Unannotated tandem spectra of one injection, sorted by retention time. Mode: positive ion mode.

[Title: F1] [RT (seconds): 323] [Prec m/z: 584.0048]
|m/z (Th)|I(rel)|
|---:|---:|
|133.0862|1.00|
|173.1366|0.31|
|177.1115|0.32|
|305.1624|0.38|
|349.1833|0.29|
|437.2397|0.50|
|438.2367|0.41|
|525.2833|0.38|
|569.3117|0.30|
|581.3486|0.45|

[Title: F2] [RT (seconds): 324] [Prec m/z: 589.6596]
|m/z (Th)|I(rel)|
|---:|---:|
|285.1610|0.03|
|343.1655|0.66|
|344.1732|1.00|
|345.1787|0.07|
|468.2491|0.16|
|469.2560|0.17|
|470.2684|0.08|

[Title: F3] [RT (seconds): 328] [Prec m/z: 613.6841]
|m/z (Th)|I(rel)|
|---:|---:|
|133.0858|1.00|
|136.0788|0.48|
|166.0900|0.45|
|180.1006|0.38|
|190.0815|0.65|
|202.0817|0.86|
|327.1689|0.62|
|367.1686|0.50|
|437.2288|0.45|
|492.2462|1.00|

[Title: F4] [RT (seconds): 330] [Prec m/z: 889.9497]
|m/z (Th)|I(rel)|
|---:|---:|
|217.1358|0.57|
|235.1075|0.78|
|242.1500|0.76|
|243.1090|0.62|
|348.1891|0.41|
|445.2407|0.47|
|487.2294|0.61|
|584.2429|0.42|
|689.3654|1.00|
|690.3531|0.43|

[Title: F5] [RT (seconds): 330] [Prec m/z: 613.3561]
|m/z (Th)|I(rel)|
|---:|---:|
|133.0863|1.00|
|137.0579|0.30|
|166.0865|0.25|
|175.0981|0.26|
|177.1119|0.42|
|207.1149|0.42|
|343.1767|0.28|
|468.2534|0.35|
|492.2514|0.47|
|595.3452|0.26|

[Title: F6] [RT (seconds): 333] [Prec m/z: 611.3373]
|m/z (Th)|I(rel)|
|---:|---:|
|147.0445|0.13|
|207.1118|0.21|
|235.1073|0.18|
|263.1374|1.00|
|264.1392|0.30|
|301.1489|0.13|
|303.1721|0.12|
|348.1897|0.16|
|368.1538|0.14|
|604.3077|0.14|

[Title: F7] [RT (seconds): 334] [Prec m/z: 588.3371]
|m/z (Th)|I(rel)|
|---:|---:|
|120.0813|0.50|
|136.0773|0.21|
|173.1287|1.00|
|217.1334|0.22|
|227.1021|0.39|
|279.1681|0.32|
|299.1763|0.66|
|326.1665|0.27|
|343.1674|0.21|
|466.2352|0.33|

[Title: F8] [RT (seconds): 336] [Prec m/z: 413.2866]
|m/z (Th)|I(rel)|
|---:|---:|
|169.1319|0.13|
|172.0787|0.14|
|174.0976|0.14|
|206.1187|0.12|
|233.1700|0.24|
|287.0548|0.13|
|296.1228|0.12|
|336.1604|0.13|
|376.6858|0.13|
|413.2847|1.00|

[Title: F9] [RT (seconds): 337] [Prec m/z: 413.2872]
|m/z (Th)|I(rel)|
|---:|---:|
|138.0631|0.12|
|166.0913|0.15|
|209.1464|0.16|
|214.0618|0.12|
|215.1397|0.15|
|299.2177|0.12|
|351.1661|0.12|
|411.2290|0.11|
|411.2710|0.13|
|413.2874|1.00|

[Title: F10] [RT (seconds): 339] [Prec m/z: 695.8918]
|m/z (Th)|I(rel)|
|---:|---:|
|120.0812|0.76|
|166.0856|0.63|
|183.1519|0.54|
|191.1193|0.43|
|219.1109|0.65|
|226.1178|0.53|
|257.1233|0.43|
|263.1392|1.00|
|507.2921|0.44|
|588.3178|0.66|

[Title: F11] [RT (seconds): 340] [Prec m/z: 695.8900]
|m/z (Th)|I(rel)|
|---:|---:|
|120.0804|0.42|
|166.0863|0.76|
|183.1491|0.59|
|211.1458|0.46|
|219.1140|0.92|
|257.1226|0.52|
|263.1409|1.00|
|332.1985|0.49|
|460.2613|0.45|
|588.3131|0.43|

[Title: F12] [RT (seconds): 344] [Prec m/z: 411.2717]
|m/z (Th)|I(rel)|
|---:|---:|
|105.0744|0.07|
|149.0786|0.06|
|201.0983|0.07|
|223.1006|0.06|
|229.1503|0.08|
|339.0796|0.07|
|351.2532|0.15|
|352.2548|0.06|
|409.2471|0.08|
|411.2710|1.00|

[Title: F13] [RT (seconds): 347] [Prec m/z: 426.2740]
|m/z (Th)|I(rel)|
|---:|---:|
|198.1190|0.12|
|199.1471|0.15|
|241.1687|0.16|
|267.1304|0.12|
|272.1495|0.12|
|300.1828|0.25|
|301.1917|1.00|
|302.1964|0.38|
|303.1647|0.23|
|426.2742|0.52|

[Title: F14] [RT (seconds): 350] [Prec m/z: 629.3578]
|m/z (Th)|I(rel)|
|---:|---:|
|166.0882|0.29|
|180.1033|0.24|
|182.0790|0.22|
|184.0959|0.38|
|196.0985|0.17|
|261.1697|0.17|
|291.1732|0.27|
|303.1721|1.00|
|304.1728|0.36|
|305.1852|0.33|

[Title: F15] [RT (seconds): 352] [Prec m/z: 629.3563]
|m/z (Th)|I(rel)|
|---:|---:|
|138.0935|0.23|
|178.0859|0.19|
|180.1043|0.28|
|184.0972|0.30|
|196.0956|0.25|
|291.2008|0.19|
|303.1717|1.00|
|304.1796|0.18|
|309.1864|0.21|
|321.1779|0.24|

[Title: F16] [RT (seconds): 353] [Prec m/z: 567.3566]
|m/z (Th)|I(rel)|
|---:|---:|
|299.1753|0.33|
|300.1828|0.64|
|301.1844|0.36|
|315.1656|0.44|
|422.2422|0.32|
|424.2596|1.00|
|425.2646|0.34|
|549.3508|0.77|
|550.3460|0.36|
|565.3707|0.33|

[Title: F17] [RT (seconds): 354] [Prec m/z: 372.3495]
|m/z (Th)|I(rel)|
|---:|---:|
|144.0837|0.09|
|160.1155|0.12|
|173.1350|0.17|
|183.1193|0.10|
|187.1518|0.09|
|202.2193|0.11|
|216.1945|0.12|
|254.1919|0.09|
|255.1181|0.11|
|372.3494|1.00|

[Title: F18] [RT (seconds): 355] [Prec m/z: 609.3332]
|m/z (Th)|I(rel)|
|---:|---:|
|180.1034|1.00|
|287.1414|0.14|
|303.1726|0.61|
|317.1548|0.15|
|319.1685|0.40|
|361.1752|0.20|
|412.1516|0.12|
|468.2480|0.14|
|484.2845|0.16|
|486.2604|0.21|

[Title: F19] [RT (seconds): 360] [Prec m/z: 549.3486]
|m/z (Th)|I(rel)|
|---:|---:|
|299.1781|0.51|
|300.1856|1.00|
|300.2409|0.04|
|301.1894|0.19|
|302.1924|0.04|
|424.2647|0.15|
|425.2690|0.17|
|426.2781|0.07|
|547.3672|0.05|
|549.3480|0.36|

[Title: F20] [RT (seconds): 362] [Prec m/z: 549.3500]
|m/z (Th)|I(rel)|
|---:|---:|
|285.1611|0.03|
|299.1787|0.48|
|300.1866|1.00|
|301.1898|0.21|
|302.1905|0.03|
|424.2633|0.15|
|425.2700|0.18|
|426.2749|0.07|
|549.3492|0.25|

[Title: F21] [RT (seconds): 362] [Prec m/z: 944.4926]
|m/z (Th)|I(rel)|
|---:|---:|
|173.0842|0.12|
|205.1076|0.12|
|217.1378|0.20|
|235.1242|0.16|
|245.1345|0.10|
|254.1532|0.14|
|263.1414|1.00|
|264.1440|0.28|
|516.2795|0.16|
|799.9072|0.11|

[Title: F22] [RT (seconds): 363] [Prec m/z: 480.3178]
|m/z (Th)|I(rel)|
|---:|---:|
|147.1153|0.19|
|180.1034|0.33|
|210.1125|0.19|
|265.0956|0.13|
|269.1872|0.15|
|287.2059|0.16|
|311.1588|0.15|
|382.3518|1.00|
|383.3565|0.25|
|430.2550|0.14|

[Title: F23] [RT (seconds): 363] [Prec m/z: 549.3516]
|m/z (Th)|I(rel)|
|---:|---:|
|299.1797|0.49|
|300.1873|1.00|
|301.1906|0.21|
|302.1928|0.03|
|424.2649|0.11|
|425.2722|0.19|
|426.2755|0.05|
|549.3508|0.21|

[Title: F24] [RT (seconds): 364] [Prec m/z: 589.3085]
|m/z (Th)|I(rel)|
|---:|---:|
|126.0948|0.07|
|297.1273|0.32|
|298.1343|0.08|
|299.1431|0.22|
|464.2242|1.00|
|464.3138|0.06|
|465.2289|0.39|
|466.2374|0.57|
|467.2420|0.12|
|589.3053|0.36|

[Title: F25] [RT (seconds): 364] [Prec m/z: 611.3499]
|m/z (Th)|I(rel)|
|---:|---:|
|124.0795|0.09|
|180.1038|1.00|
|181.1075|0.23|
|182.0811|0.10|
|285.1355|0.09|
|303.1731|0.23|
|305.1925|0.12|
|344.1804|0.09|
|468.2480|0.12|
|486.2617|0.12|

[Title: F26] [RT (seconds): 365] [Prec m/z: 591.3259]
|m/z (Th)|I(rel)|
|---:|---:|
|297.1276|0.18|
|299.1432|0.46|
|300.1471|0.13|
|464.2253|0.46|
|465.2303|0.23|
|466.2410|1.00|
|467.2434|0.32|
|468.2460|0.09|
|589.3139|0.09|
|591.3253|0.35|

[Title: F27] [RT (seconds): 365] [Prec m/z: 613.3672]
|m/z (Th)|I(rel)|
|---:|---:|
|164.0719|0.03|
|180.1047|1.00|
|181.1059|0.11|
|303.1730|0.05|
|304.1725|0.04|
|305.1917|0.13|
|306.1970|0.04|
|468.2524|0.05|
|469.2652|0.05|
|486.2691|0.05|

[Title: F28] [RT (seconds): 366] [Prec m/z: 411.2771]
|m/z (Th)|I(rel)|
|---:|---:|
|165.0918|0.22|
|173.0991|0.25|
|208.0639|0.30|
|285.1932|0.26|
|351.2570|0.22|
|373.1853|0.25|
|395.2181|0.26|
|395.2780|0.21|
|409.2613|0.27|
|411.2774|1.00|

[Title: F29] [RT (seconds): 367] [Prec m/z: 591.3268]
|m/z (Th)|I(rel)|
|---:|---:|
|297.1294|0.13|
|299.1444|0.41|
|300.1454|0.10|
|421.2395|0.09|
|464.2257|0.39|
|465.2295|0.28|
|466.2408|1.00|
|467.2450|0.33|
|589.3125|0.09|
|591.3276|0.24|

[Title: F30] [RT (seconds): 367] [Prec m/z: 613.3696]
|m/z (Th)|I(rel)|
|---:|---:|
|120.0818|0.04|
|138.0909|0.04|
|166.0891|0.02|
|180.1052|1.00|
|181.1105|0.14|
|287.1447|0.03|
|305.1899|0.10|
|306.1896|0.04|
|361.1812|0.04|
|468.2597|0.03|

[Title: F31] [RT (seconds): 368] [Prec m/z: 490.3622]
|m/z (Th)|I(rel)|
|---:|---:|
|161.1355|0.16|
|255.2142|0.13|
|273.2260|0.50|
|383.3002|0.29|
|412.3293|0.32|
|413.3300|0.11|
|430.3379|1.00|
|431.3435|0.33|
|472.3504|0.15|
|490.3614|0.37|

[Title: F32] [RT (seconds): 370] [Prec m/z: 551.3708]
|m/z (Th)|I(rel)|
|---:|---:|
|126.0942|0.04|
|299.1815|0.09|
|300.1891|0.21|
|301.1966|0.69|
|302.1999|0.13|
|426.2837|1.00|
|427.2870|0.28|
|428.2882|0.05|
|549.3563|0.04|
|551.3701|0.49|

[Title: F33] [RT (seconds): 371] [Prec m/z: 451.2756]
|m/z (Th)|I(rel)|
|---:|---:|
|147.1185|0.17|
|173.0954|0.15|
|181.0532|0.43|
|183.1193|0.16|
|239.1803|0.15|
|269.0884|0.17|
|391.2553|0.31|
|392.2657|0.20|
|408.3289|0.17|
|451.2751|1.00|

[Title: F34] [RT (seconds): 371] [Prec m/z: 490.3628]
|m/z (Th)|I(rel)|
|---:|---:|
|161.1364|0.20|
|255.2154|0.18|
|273.2265|0.49|
|274.2293|0.10|
|383.3015|0.25|
|412.3291|0.29|
|430.3402|1.00|
|431.3428|0.23|
|472.3511|0.14|
|490.3625|0.41|

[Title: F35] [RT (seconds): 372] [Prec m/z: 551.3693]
|m/z (Th)|I(rel)|
|---:|---:|
|299.1801|0.20|
|300.1883|0.53|
|301.1961|0.61|
|302.1987|0.11|
|424.2696|0.05|
|425.2751|0.07|
|426.2824|1.00|
|427.2855|0.24|
|549.3543|0.11|
|551.3683|0.49|

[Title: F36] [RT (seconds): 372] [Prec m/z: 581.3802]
|m/z (Th)|I(rel)|
|---:|---:|
|271.1494|0.17|
|299.1839|0.17|
|300.1887|0.48|
|424.2664|1.00|
|425.2683|0.22|
|436.2310|0.18|
|462.2090|0.24|
|549.3524|0.33|
|550.3531|0.29|
|579.3581|0.24|

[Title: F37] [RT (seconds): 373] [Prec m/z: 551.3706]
|m/z (Th)|I(rel)|
|---:|---:|
|299.1812|0.49|
|300.1894|0.87|
|301.1962|0.68|
|302.1987|0.20|
|424.2672|0.12|
|425.2750|0.21|
|426.2846|1.00|
|427.2879|0.28|
|549.3557|0.21|
|551.3724|0.48|

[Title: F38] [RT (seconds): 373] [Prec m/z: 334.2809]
|m/z (Th)|I(rel)|
|---:|---:|
|91.0574|0.24|
|106.0181|0.14|
|168.1855|0.14|
|210.1147|0.29|
|213.1046|0.14|
|221.1444|0.15|
|232.1532|0.16|
|242.2166|1.00|
|243.2198|0.23|
|334.2799|0.93|

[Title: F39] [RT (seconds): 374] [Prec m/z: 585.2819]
|m/z (Th)|I(rel)|
|---:|---:|
|297.1287|0.33|
|299.1367|0.35|
|403.2690|0.29|
|419.2317|0.66|
|420.2361|0.40|
|421.2544|0.71|
|462.2112|0.94|
|463.2175|0.62|
|464.2275|1.00|
|585.2800|0.58|

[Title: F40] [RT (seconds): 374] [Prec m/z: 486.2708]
|m/z (Th)|I(rel)|
|---:|---:|
|273.2283|0.37|
|345.1512|0.25|
|346.1559|0.57|
|361.1819|0.88|
|362.1865|0.22|
|412.3295|0.26|
|426.2481|0.22|
|430.3397|0.74|
|472.3486|0.26|
|486.2698|1.00|

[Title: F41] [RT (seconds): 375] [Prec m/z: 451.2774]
|m/z (Th)|I(rel)|
|---:|---:|
|149.1286|0.07|
|151.0419|0.07|
|153.0616|0.07|
|181.0529|0.17|
|349.2447|0.45|
|350.2466|0.08|
|391.2559|0.07|
|448.3138|0.08|
|449.3086|0.07|
|451.2785|1.00|

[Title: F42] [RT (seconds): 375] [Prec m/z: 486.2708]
|m/z (Th)|I(rel)|
|---:|---:|
|182.0863|0.32|
|255.2186|0.21|
|273.2266|0.37|
|329.1602|0.18|
|345.1517|0.32|
|346.1591|0.34|
|361.1842|0.81|
|383.3013|0.17|
|430.3396|0.52|
|486.2717|1.00|

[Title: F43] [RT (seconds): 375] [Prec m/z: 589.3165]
|m/z (Th)|I(rel)|
|---:|---:|
|297.1304|0.43|
|298.1373|0.12|
|420.2358|0.14|
|421.2427|0.14|
|462.2141|0.13|
|463.2173|0.18|
|464.2282|1.00|
|465.2314|0.43|
|466.2421|0.36|
|589.3163|0.22|

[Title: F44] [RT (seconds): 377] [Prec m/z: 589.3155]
|m/z (Th)|I(rel)|
|---:|---:|
|297.1297|0.61|
|298.1351|0.16|
|299.1459|0.34|
|462.2134|0.22|
|463.2203|0.27|
|464.2296|1.00|
|465.2338|0.45|
|466.2403|0.77|
|467.2419|0.27|
|589.3135|0.21|

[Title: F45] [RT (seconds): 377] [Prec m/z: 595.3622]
|m/z (Th)|I(rel)|
|---:|---:|
|129.1032|0.27|
|166.0901|0.25|
|180.1055|0.47|
|272.1724|0.29|
|287.0620|0.26|
|303.1768|0.27|
|344.1907|0.33|
|345.1877|0.50|
|470.2779|0.73|
|595.3619|1.00|

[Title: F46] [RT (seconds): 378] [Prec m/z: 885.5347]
|m/z (Th)|I(rel)|
|---:|---:|
|343.1826|0.22|
|451.2782|0.16|
|456.3069|0.13|
|591.3317|0.16|
|592.3407|0.13|
|593.3357|0.19|
|745.3886|0.12|
|760.4305|0.14|
|883.5161|0.21|
|885.5347|1.00|

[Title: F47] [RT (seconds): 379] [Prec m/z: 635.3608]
|m/z (Th)|I(rel)|
|---:|---:|
|133.0692|0.16|
|181.0524|0.15|
|202.0903|0.24|
|206.0843|0.12|
|315.1383|0.16|
|327.1689|0.24|
|331.1723|1.00|
|333.1813|0.11|
|620.2465|0.10|
|633.3334|0.11|

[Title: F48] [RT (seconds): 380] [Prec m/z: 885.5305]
|m/z (Th)|I(rel)|
|---:|---:|
|155.0747|0.13|
|305.1953|0.08|
|343.1823|0.21|
|468.2506|0.14|
|469.2560|0.10|
|591.3314|0.13|
|635.2722|0.08|
|760.4531|0.23|
|883.5344|0.18|
|885.5391|1.00|

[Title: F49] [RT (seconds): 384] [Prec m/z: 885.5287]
|m/z (Th)|I(rel)|
|---:|---:|
|150.0943|0.15|
|155.0761|0.16|
|343.1526|0.24|
|455.3020|0.14|
|468.2557|0.19|
|591.3238|0.16|
|593.3403|0.19|
|760.4294|0.17|
|761.4378|0.18|
|885.5250|1.00|

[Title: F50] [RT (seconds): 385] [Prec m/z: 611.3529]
|m/z (Th)|I(rel)|
|---:|---:|
|150.0930|0.30|
|166.0885|0.15|
|168.1038|0.73|
|169.1052|0.12|
|180.1046|1.00|
|181.1104|0.11|
|275.1824|0.28|
|293.1899|0.47|
|294.1890|0.12|
|486.2627|0.15|

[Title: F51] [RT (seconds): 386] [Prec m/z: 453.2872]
|m/z (Th)|I(rel)|
|---:|---:|
|107.0841|0.08|
|123.0429|0.11|
|126.0937|0.08|
|145.1005|0.08|
|257.1340|0.08|
|330.1168|0.12|
|393.2626|0.25|
|394.2705|0.12|
|451.2704|0.30|
|453.2882|1.00|

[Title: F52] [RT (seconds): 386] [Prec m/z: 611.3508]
|m/z (Th)|I(rel)|
|---:|---:|
|108.0828|0.19|
|150.0932|0.56|
|166.0877|0.21|
|168.1041|1.00|
|169.1070|0.23|
|180.1036|0.34|
|275.1784|0.53|
|276.1828|0.19|
|293.1885|0.94|
|294.1931|0.20|

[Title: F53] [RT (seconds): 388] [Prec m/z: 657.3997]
|m/z (Th)|I(rel)|
|---:|---:|
|107.0530|0.12|
|166.0851|0.17|
|187.1474|0.26|
|199.1849|0.12|
|215.1389|0.34|
|225.1257|0.21|
|242.1504|0.23|
|263.1423|1.00|
|264.1448|0.20|
|355.2361|0.14|

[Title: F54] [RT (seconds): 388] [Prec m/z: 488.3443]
|m/z (Th)|I(rel)|
|---:|---:|
|156.1014|0.21|
|161.1349|0.28|
|271.2067|0.33|
|361.1796|0.26|
|381.2798|0.61|
|410.3079|0.40|
|428.3211|1.00|
|429.3245|0.35|
|486.2669|0.20|
|488.3455|0.37|

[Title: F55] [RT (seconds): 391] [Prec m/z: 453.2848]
|m/z (Th)|I(rel)|
|---:|---:|
|295.1512|0.03|
|349.2313|0.02|
|351.2536|0.14|
|352.2533|0.04|
|375.2526|0.06|
|376.2598|0.04|
|393.2620|0.12|
|394.2691|0.03|
|451.2704|0.03|
|453.2844|1.00|

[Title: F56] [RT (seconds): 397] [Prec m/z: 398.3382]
|m/z (Th)|I(rel)|
|---:|---:|
|109.1053|0.06|
|146.1029|0.05|
|221.0379|0.05|
|258.1083|0.05|
|308.1593|0.05|
|313.1998|0.05|
|335.2491|0.05|
|357.1526|0.08|
|379.3153|0.06|
|398.3378|1.00|

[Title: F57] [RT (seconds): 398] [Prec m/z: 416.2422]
|m/z (Th)|I(rel)|
|---:|---:|
|145.0979|0.25|
|161.1264|0.23|
|175.1463|0.24|
|184.1156|0.33|
|224.1105|0.27|
|230.1178|1.00|
|242.1179|0.50|
|285.1736|0.26|
|288.1233|0.43|
|289.1208|0.23|

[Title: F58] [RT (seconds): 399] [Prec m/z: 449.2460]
|m/z (Th)|I(rel)|
|---:|---:|
|121.0614|0.27|
|159.1114|0.28|
|187.1448|0.33|
|201.1617|0.20|
|271.2065|0.33|
|349.2416|0.20|
|391.2428|0.24|
|393.2579|0.24|
|414.2957|0.27|
|449.2475|1.00|

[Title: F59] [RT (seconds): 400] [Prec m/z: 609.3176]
|m/z (Th)|I(rel)|
|---:|---:|
|168.0992|0.44|
|275.1713|0.24|
|293.1822|0.22|
|301.1506|0.42|
|317.1463|0.27|
|331.1654|0.27|
|343.1610|0.21|
|484.2369|1.00|
|485.2409|0.32|
|609.3151|0.18|

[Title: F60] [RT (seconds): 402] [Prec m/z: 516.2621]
|m/z (Th)|I(rel)|
|---:|---:|
|152.1074|0.25|
|273.1204|0.33|
|301.1479|0.17|
|345.1392|0.88|
|346.1454|0.25|
|347.1525|0.17|
|359.1534|1.00|
|452.3180|0.19|
|484.2364|0.56|
|485.2428|0.32|

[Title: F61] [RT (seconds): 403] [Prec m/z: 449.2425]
|m/z (Th)|I(rel)|
|---:|---:|
|105.0718|0.28|
|111.0814|0.27|
|119.0459|0.28|
|119.0843|0.24|
|125.0958|0.23|
|134.1005|0.23|
|175.1129|0.26|
|323.1380|0.23|
|347.2157|0.35|
|449.2419|1.00|

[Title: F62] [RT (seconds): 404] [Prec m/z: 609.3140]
|m/z (Th)|I(rel)|
|---:|---:|
|133.0836|0.21|
|150.0898|0.48|
|168.0964|0.49|
|275.1735|0.22|
|293.1800|0.20|
|317.1413|0.41|
|331.1581|0.47|
|484.2340|1.00|
|485.2339|0.51|
|486.2540|0.21|

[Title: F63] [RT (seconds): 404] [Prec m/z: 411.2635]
|m/z (Th)|I(rel)|
|---:|---:|
|151.0312|0.14|
|175.0792|0.19|
|183.1166|0.19|
|194.1179|0.17|
|207.0548|0.14|
|273.2154|0.14|
|305.2349|0.15|
|313.2018|0.15|
|409.2472|0.17|
|411.2649|1.00|

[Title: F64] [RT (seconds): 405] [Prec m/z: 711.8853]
|m/z (Th)|I(rel)|
|---:|---:|
|144.0718|0.10|
|166.0807|0.09|
|180.0998|0.08|
|233.1215|0.09|
|279.1280|1.00|
|280.1361|0.28|
|319.2315|0.08|
|411.2628|0.07|
|517.3721|0.07|
|560.1894|0.07|

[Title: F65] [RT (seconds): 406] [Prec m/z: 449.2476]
|m/z (Th)|I(rel)|
|---:|---:|
|93.0712|0.39|
|136.9222|0.38|
|159.1157|0.39|
|183.1196|0.52|
|225.1598|0.38|
|251.1774|0.53|
|331.1992|0.39|
|391.2423|0.51|
|397.3159|0.38|
|449.2475|1.00|

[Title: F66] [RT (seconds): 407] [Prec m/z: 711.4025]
|m/z (Th)|I(rel)|
|---:|---:|
|129.1046|0.17|
|136.0791|0.30|
|230.1123|0.16|
|279.1348|1.00|
|280.1365|0.20|
|296.1559|0.13|
|305.8949|0.14|
|315.0748|0.12|
|446.3457|0.15|
|709.2330|0.18|

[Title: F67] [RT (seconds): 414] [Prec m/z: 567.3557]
|m/z (Th)|I(rel)|
|---:|---:|
|138.0897|0.11|
|180.1024|1.00|
|181.1060|0.10|
|273.1627|0.06|
|305.1926|0.09|
|317.1805|0.08|
|326.1683|0.06|
|341.1924|0.06|
|527.3331|0.05|
|565.3355|0.06|

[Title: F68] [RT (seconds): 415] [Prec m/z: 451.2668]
|m/z (Th)|I(rel)|
|---:|---:|
|133.1065|0.12|
|180.1042|0.18|
|199.1473|0.14|
|201.1298|0.15|
|286.1985|0.12|
|349.2377|0.16|
|351.2499|0.24|
|391.2495|0.23|
|449.2483|0.22|
|451.2666|1.00|

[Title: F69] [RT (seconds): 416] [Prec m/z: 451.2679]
|m/z (Th)|I(rel)|
|---:|---:|
|166.0853|0.12|
|201.1651|0.10|
|299.2385|0.09|
|309.2630|0.09|
|349.2342|0.17|
|351.1788|0.17|
|389.2259|0.08|
|391.2472|0.10|
|449.2552|0.20|
|451.2683|1.00|

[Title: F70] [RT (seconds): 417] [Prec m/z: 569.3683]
|m/z (Th)|I(rel)|
|---:|---:|
|120.0823|0.11|
|126.0930|0.12|
|155.0708|0.10|
|180.1020|1.00|
|181.1027|0.17|
|263.1048|0.11|
|277.1863|0.10|
|284.1201|0.09|
|340.1940|0.09|
|491.3454|0.10|

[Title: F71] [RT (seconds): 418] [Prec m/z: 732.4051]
|m/z (Th)|I(rel)|
|---:|---:|
|171.1512|0.14|
|177.0582|0.13|
|185.1198|0.09|
|233.1279|0.18|
|279.1342|1.00|
|280.1389|0.17|
|383.1368|0.10|
|467.6596|0.10|
|488.3442|0.17|
|534.3474|0.10|

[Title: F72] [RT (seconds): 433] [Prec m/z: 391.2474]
|m/z (Th)|I(rel)|
|---:|---:|
|106.0774|0.45|
|142.9877|0.44|
|161.1357|0.48|
|163.1398|0.64|
|183.1079|0.69|
|286.1736|0.60|
|331.2261|1.00|
|335.1498|0.49|
|347.1942|0.47|
|389.2245|0.50|

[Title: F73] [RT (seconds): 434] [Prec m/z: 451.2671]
|m/z (Th)|I(rel)|
|---:|---:|
|120.0828|0.23|
|149.0969|0.24|
|162.1387|0.24|
|289.2263|0.20|
|331.2093|0.21|
|337.0254|1.00|
|338.0265|0.40|
|391.2558|0.20|
|393.0871|0.58|
|451.2718|0.49|

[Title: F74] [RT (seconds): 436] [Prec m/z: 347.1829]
|m/z (Th)|I(rel)|
|---:|---:|
|146.0631|0.24|
|147.0568|0.26|
|184.0755|0.25|
|187.0892|0.22|
|206.0675|0.25|
|216.0663|0.21|
|219.0775|0.25|
|284.2007|0.30|
|285.1970|1.00|
|345.2195|0.24|

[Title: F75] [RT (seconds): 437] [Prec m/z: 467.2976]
|m/z (Th)|I(rel)|
|---:|---:|
|109.1029|0.13|
|177.0949|0.13|
|257.1630|0.10|
|307.2050|0.11|
|387.2574|0.10|
|390.2581|0.11|
|393.0820|0.14|
|407.2807|0.28|
|416.3106|0.10|
|467.2995|1.00|

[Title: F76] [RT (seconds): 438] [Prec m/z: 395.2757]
|m/z (Th)|I(rel)|
|---:|---:|
|119.0848|0.13|
|152.1158|0.11|
|155.0710|0.15|
|231.0565|0.10|
|238.0397|0.10|
|256.1563|0.10|
|333.2356|0.12|
|375.2425|0.12|
|393.2577|0.54|
|395.2755|1.00|

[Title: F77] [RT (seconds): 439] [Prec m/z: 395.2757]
|m/z (Th)|I(rel)|
|---:|---:|
|107.0849|0.13|
|145.0941|0.11|
|151.0708|0.12|
|239.1266|0.11|
|279.1622|0.10|
|281.1384|0.13|
|281.1735|0.10|
|393.2102|0.19|
|393.2610|0.37|
|395.2788|1.00|

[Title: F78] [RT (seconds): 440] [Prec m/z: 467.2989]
|m/z (Th)|I(rel)|
|---:|---:|
|107.0849|0.05|
|218.1148|0.06|
|255.2061|0.05|
|339.1318|0.06|
|365.2675|0.22|
|366.2762|0.06|
|367.2673|0.05|
|389.2629|0.08|
|390.2650|0.07|
|467.2996|1.00|

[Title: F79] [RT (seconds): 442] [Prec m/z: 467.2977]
|m/z (Th)|I(rel)|
|---:|---:|
|149.0936|0.11|
|159.1220|0.11|
|177.0928|0.10|
|222.1107|0.12|
|227.1034|0.12|
|291.1226|0.12|
|365.2719|0.26|
|389.2685|0.12|
|407.2778|0.14|
|467.2992|1.00|

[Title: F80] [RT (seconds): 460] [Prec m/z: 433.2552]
|m/z (Th)|I(rel)|
|---:|---:|
|105.0719|0.18|
|107.0877|0.13|
|119.0871|0.39|
|135.0841|0.14|
|145.1002|0.23|
|215.1812|0.21|
|329.2019|0.14|
|331.2257|0.17|
|355.2259|0.26|
|433.2516|1.00|

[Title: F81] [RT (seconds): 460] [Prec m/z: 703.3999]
|m/z (Th)|I(rel)|
|---:|---:|
|279.1333|1.00|
|280.1378|0.28|
|287.1491|0.15|
|369.2530|0.18|
|430.3417|0.53|
|437.1968|0.22|
|459.2336|0.14|
|591.2895|0.16|
|689.3979|0.14|
|701.2857|0.18|

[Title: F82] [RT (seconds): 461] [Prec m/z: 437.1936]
|m/z (Th)|I(rel)|
|---:|---:|
|119.0897|0.07|
|120.0815|0.05|
|133.0645|0.06|
|175.1451|0.05|
|209.1376|0.06|
|331.2127|0.05|
|377.2593|0.07|
|399.3242|0.07|
|435.2732|0.14|
|437.1944|1.00|

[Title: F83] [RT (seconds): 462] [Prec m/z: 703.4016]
|m/z (Th)|I(rel)|
|---:|---:|
|119.0891|0.25|
|182.0836|0.27|
|201.0544|0.26|
|233.1278|0.19|
|279.1333|1.00|
|286.1416|0.40|
|287.1431|0.36|
|308.1230|0.19|
|430.3463|0.49|
|438.1906|0.20|

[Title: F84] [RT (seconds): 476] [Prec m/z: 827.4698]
|m/z (Th)|I(rel)|
|---:|---:|
|373.2696|0.05|
|413.2632|0.04|
|433.2530|0.07|
|435.2686|0.05|
|437.1921|1.00|
|437.2816|0.11|
|438.1967|0.28|
|438.2858|0.04|
|439.1979|0.05|
|439.3027|0.03|

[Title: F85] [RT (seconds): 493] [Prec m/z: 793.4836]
|m/z (Th)|I(rel)|
|---:|---:|
|375.2504|0.05|
|377.2665|0.03|
|379.2805|0.24|
|380.2843|0.05|
|437.1916|1.00|
|438.1954|0.30|
|439.1979|0.07|
|440.1862|0.02|

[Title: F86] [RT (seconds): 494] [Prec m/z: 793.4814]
|m/z (Th)|I(rel)|
|---:|---:|
|147.1142|0.02|
|375.2516|0.03|
|376.2534|0.03|
|377.2691|0.03|
|379.2792|0.27|
|380.2850|0.07|
|437.1916|1.00|
|438.1954|0.32|
|439.1979|0.07|
|440.2059|0.03|

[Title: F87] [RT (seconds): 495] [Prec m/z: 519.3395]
|m/z (Th)|I(rel)|
|---:|---:|
|121.0905|0.08|
|133.0662|0.10|
|141.0653|1.00|
|142.0680|0.13|
|247.1688|0.09|
|417.3085|0.15|
|459.3155|0.10|
|495.2729|0.08|
|517.3784|0.19|
|519.3419|0.89|

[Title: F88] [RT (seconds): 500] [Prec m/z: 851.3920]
|m/z (Th)|I(rel)|
|---:|---:|
|299.2530|0.02|
|375.2461|0.03|
|433.2556|0.05|
|435.2697|0.69|
|436.2711|0.28|
|437.1915|1.00|
|437.2844|0.17|
|438.1938|0.33|
|438.2831|0.04|
|439.1982|0.05|

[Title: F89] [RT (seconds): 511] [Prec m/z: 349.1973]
|m/z (Th)|I(rel)|
|---:|---:|
|107.0509|0.19|
|123.0444|0.59|
|137.0540|0.11|
|147.1166|0.11|
|154.1246|0.11|
|172.1146|0.11|
|175.0714|0.14|
|193.0445|0.11|
|251.0911|0.14|
|349.1968|1.00|

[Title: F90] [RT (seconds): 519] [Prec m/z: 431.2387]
|m/z (Th)|I(rel)|
|---:|---:|
|109.1060|0.28|
|119.0846|0.44|
|121.1053|0.30|
|135.0803|0.36|
|149.0949|0.32|
|159.1164|0.35|
|195.1377|0.60|
|329.2090|0.47|
|333.2369|0.28|
|431.2405|1.00|

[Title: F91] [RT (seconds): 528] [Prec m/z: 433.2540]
|m/z (Th)|I(rel)|
|---:|---:|
|119.0875|0.10|
|295.1487|0.10|
|329.2059|0.20|
|331.2193|0.15|
|333.2365|0.16|
|371.2168|0.14|
|373.2267|0.14|
|375.2510|0.12|
|431.2375|0.60|
|433.2511|1.00|

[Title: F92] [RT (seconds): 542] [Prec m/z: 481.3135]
|m/z (Th)|I(rel)|
|---:|---:|
|109.0994|0.25|
|143.0869|0.25|
|149.0934|0.36|
|165.0916|1.00|
|166.0945|0.24|
|203.1073|0.21|
|419.2711|0.21|
|421.2875|0.88|
|479.2942|0.22|
|481.3137|0.64|

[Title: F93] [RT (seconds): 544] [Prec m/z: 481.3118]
|m/z (Th)|I(rel)|
|---:|---:|
|111.0785|0.19|
|119.0892|0.22|
|165.0902|0.74|
|189.1643|0.18|
|300.1971|0.19|
|305.1781|0.27|
|365.2019|0.37|
|421.2971|0.22|
|479.2989|0.48|
|481.3109|1.00|

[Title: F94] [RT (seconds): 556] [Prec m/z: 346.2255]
|m/z (Th)|I(rel)|
|---:|---:|
|91.0981|0.58|
|98.9746|0.90|
|128.9662|0.52|
|136.1248|0.55|
|149.1364|0.77|
|189.1240|0.56|
|307.1539|0.64|
|323.1847|1.00|
|325.1733|0.59|
|344.2250|0.61|

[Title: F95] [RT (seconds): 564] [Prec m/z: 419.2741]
|m/z (Th)|I(rel)|
|---:|---:|
|146.9597|0.05|
|152.9256|0.09|
|157.1009|0.04|
|214.9090|0.04|
|316.2201|0.04|
|357.2381|0.07|
|359.2505|0.22|
|412.4233|0.05|
|417.2592|0.31|
|419.2747|1.00|

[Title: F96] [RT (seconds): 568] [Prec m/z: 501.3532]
|m/z (Th)|I(rel)|
|---:|---:|
|171.1123|0.10|
|177.0629|0.08|
|231.0466|0.09|
|332.1820|0.09|
|335.2308|0.09|
|431.3672|0.08|
|469.3568|0.10|
|499.3203|0.14|
|499.3706|0.18|
|501.3528|1.00|

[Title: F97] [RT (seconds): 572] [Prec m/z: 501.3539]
|m/z (Th)|I(rel)|
|---:|---:|
|104.1045|0.06|
|137.0275|0.06|
|159.1197|0.09|
|184.0119|0.09|
|192.0494|0.06|
|220.0732|0.06|
|239.0273|0.06|
|485.0584|0.06|
|499.3642|0.10|
|501.3527|1.00|

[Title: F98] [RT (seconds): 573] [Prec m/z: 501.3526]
|m/z (Th)|I(rel)|
|---:|---:|
|101.0405|0.04|
|165.0580|0.07|
|191.1853|0.05|
|215.0915|0.04|
|293.2034|0.04|
|314.1346|0.05|
|443.2379|0.08|
|485.3294|0.06|
|499.3578|0.13|
|501.3516|1.00|

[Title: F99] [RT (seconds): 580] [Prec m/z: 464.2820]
|m/z (Th)|I(rel)|
|---:|---:|
|142.0696|0.25|
|149.0954|0.26|
|168.0448|0.25|
|169.1081|0.24|
|200.1096|0.24|
|278.1937|0.32|
|310.3160|0.24|
|320.2365|0.44|
|404.2611|0.33|
|464.2790|1.00|

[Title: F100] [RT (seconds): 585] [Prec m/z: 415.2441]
|m/z (Th)|I(rel)|
|---:|---:|
|119.0842|0.56|
|131.0892|0.41|
|137.0580|0.67|
|161.1319|0.36|
|163.1491|0.39|
|165.0929|0.47|
|315.2231|0.36|
|355.2220|0.43|
|357.2367|0.62|
|415.2422|1.00|

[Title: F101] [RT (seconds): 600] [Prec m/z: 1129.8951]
|m/z (Th)|I(rel)|
|---:|---:|
|149.1317|0.04|
|195.1371|0.04|
|209.1532|0.03|
|223.1676|0.04|
|263.2008|0.04|
|323.2719|0.06|
|341.2822|0.15|
|342.2841|0.04|
|359.2936|1.00|
|360.2966|0.26|

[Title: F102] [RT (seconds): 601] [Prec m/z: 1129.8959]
|m/z (Th)|I(rel)|
|---:|---:|
|149.1315|0.05|
|163.1470|0.04|
|169.1213|0.04|
|195.1373|0.05|
|263.1996|0.04|
|323.2714|0.05|
|341.2820|0.16|
|342.2856|0.04|
|359.2935|1.00|
|360.2958|0.26|

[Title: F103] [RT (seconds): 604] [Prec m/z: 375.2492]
|m/z (Th)|I(rel)|
|---:|---:|
|119.0827|0.11|
|145.1007|0.09|
|151.0740|0.10|
|175.1161|0.09|
|215.1799|0.10|
|217.1623|0.12|
|281.2272|0.11|
|355.2607|0.12|
|373.2752|0.12|
|375.2488|1.00|

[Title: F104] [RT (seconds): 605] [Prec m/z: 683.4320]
|m/z (Th)|I(rel)|
|---:|---:|
|214.1104|0.05|
|257.1391|0.05|
|275.1553|0.05|
|341.1993|0.06|
|351.2409|0.10|
|352.2510|0.08|
|357.2364|0.07|
|375.2560|0.08|
|376.2553|0.05|
|683.4321|1.00|

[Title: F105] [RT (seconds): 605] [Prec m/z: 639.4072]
|m/z (Th)|I(rel)|
|---:|---:|
|133.0860|0.07|
|200.1012|0.07|
|301.1431|0.17|
|308.2270|0.07|
|319.2228|0.08|
|327.2311|0.09|
|335.1828|0.06|
|363.2112|0.39|
|364.2206|0.08|
|639.4037|1.00|

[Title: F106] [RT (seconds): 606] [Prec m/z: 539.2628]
|m/z (Th)|I(rel)|
|---:|---:|
|140.0699|0.09|
|162.9106|0.09|
|254.0971|0.07|
|261.1389|0.10|
|291.1189|0.08|
|301.1327|0.12|
|359.2000|0.09|
|466.2251|0.08|
|521.2666|0.08|
|539.2635|1.00|

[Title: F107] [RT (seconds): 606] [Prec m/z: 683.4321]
|m/z (Th)|I(rel)|
|---:|---:|
|307.2227|0.11|
|317.2029|0.08|
|319.2207|0.08|
|331.2260|0.06|
|363.2079|0.07|
|377.8428|0.06|
|381.1924|0.07|
|391.2466|0.15|
|477.2971|0.06|
|683.4354|1.00|

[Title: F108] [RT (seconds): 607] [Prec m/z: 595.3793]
|m/z (Th)|I(rel)|
|---:|---:|
|149.0200|0.06|
|279.2292|0.04|
|301.1388|0.27|
|317.2065|0.07|
|319.2232|0.43|
|320.2293|0.06|
|359.2890|0.05|
|470.2605|0.10|
|593.3958|0.06|
|595.3792|1.00|

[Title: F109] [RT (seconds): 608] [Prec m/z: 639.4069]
|m/z (Th)|I(rel)|
|---:|---:|
|301.1379|0.40|
|302.1384|0.08|
|308.2287|0.09|
|309.2430|0.08|
|319.2209|0.14|
|327.2221|0.09|
|363.2154|0.32|
|363.2667|0.07|
|365.1262|0.07|
|639.4039|1.00|

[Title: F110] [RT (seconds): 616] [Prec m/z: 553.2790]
|m/z (Th)|I(rel)|
|---:|---:|
|453.2709|0.05|
|465.2335|0.04|
|466.2229|0.04|
|509.2522|0.08|
|510.2541|0.05|
|525.2823|0.07|
|526.2784|0.06|
|535.2686|0.05|
|551.3527|0.23|
|553.2784|1.00|

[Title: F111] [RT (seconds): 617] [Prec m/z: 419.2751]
|m/z (Th)|I(rel)|
|---:|---:|
|147.1160|0.17|
|148.1187|0.14|
|161.1310|0.17|
|173.1287|0.16|
|315.2278|0.15|
|340.2681|0.15|
|358.2760|0.26|
|359.2539|0.19|
|417.2555|0.22|
|419.2731|1.00|

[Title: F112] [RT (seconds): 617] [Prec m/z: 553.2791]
|m/z (Th)|I(rel)|
|---:|---:|
|199.0930|0.05|
|436.2191|0.06|
|452.2616|0.05|
|509.2515|0.16|
|525.2817|0.08|
|535.2654|0.05|
|551.2627|0.05|
|551.3535|0.32|
|551.4160|0.05|
|553.2777|1.00|

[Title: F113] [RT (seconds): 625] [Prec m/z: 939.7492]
|m/z (Th)|I(rel)|
|---:|---:|
|339.2199|0.19|
|340.2226|0.04|
|357.2305|0.33|
|358.2330|0.07|
|375.2400|0.14|
|376.2431|0.03|
|639.4848|1.00|
|640.4889|0.35|
|641.4899|0.09|

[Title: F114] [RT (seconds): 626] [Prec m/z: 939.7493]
|m/z (Th)|I(rel)|
|---:|---:|
|321.2085|0.03|
|339.2194|0.20|
|340.2217|0.04|
|357.2303|0.41|
|358.2335|0.08|
|375.2407|0.16|
|376.2441|0.03|
|639.4854|1.00|
|640.4881|0.42|
|641.4896|0.10|

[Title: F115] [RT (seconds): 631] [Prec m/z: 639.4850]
|m/z (Th)|I(rel)|
|---:|---:|
|321.2076|0.18|
|323.2542|0.26|
|323.2878|0.22|
|337.2697|0.65|
|339.2210|0.83|
|340.2228|0.18|
|357.2290|1.00|
|358.2322|0.20|
|375.2407|0.31|
|639.4877|0.19|

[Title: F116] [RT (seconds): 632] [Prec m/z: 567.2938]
|m/z (Th)|I(rel)|
|---:|---:|
|479.2500|0.01|
|493.2616|0.03|
|508.2816|0.06|
|509.2846|0.02|
|523.2515|0.01|
|537.2492|0.01|
|538.2538|0.02|
|552.2723|0.03|
|565.3754|0.02|
|567.2946|1.00|

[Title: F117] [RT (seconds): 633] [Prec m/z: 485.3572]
|m/z (Th)|I(rel)|
|---:|---:|
|95.0850|0.03|
|149.1332|0.03|
|155.0106|0.03|
|319.2284|0.03|
|321.2088|0.04|
|321.2776|0.20|
|322.2718|0.06|
|483.3419|0.03|
|483.3791|0.04|
|485.3569|1.00|

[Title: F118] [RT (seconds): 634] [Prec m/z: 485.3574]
|m/z (Th)|I(rel)|
|---:|---:|
|146.1054|0.02|
|187.0813|0.03|
|321.2124|0.03|
|321.2765|0.15|
|322.2804|0.04|
|340.2191|0.03|
|357.2293|0.03|
|395.2490|0.02|
|483.3094|0.03|
|485.3576|1.00|

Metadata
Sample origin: Homo sapiens
Instrument: maXis
Study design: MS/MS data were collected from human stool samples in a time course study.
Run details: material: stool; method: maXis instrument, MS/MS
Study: Human Stool Study from Human Stool
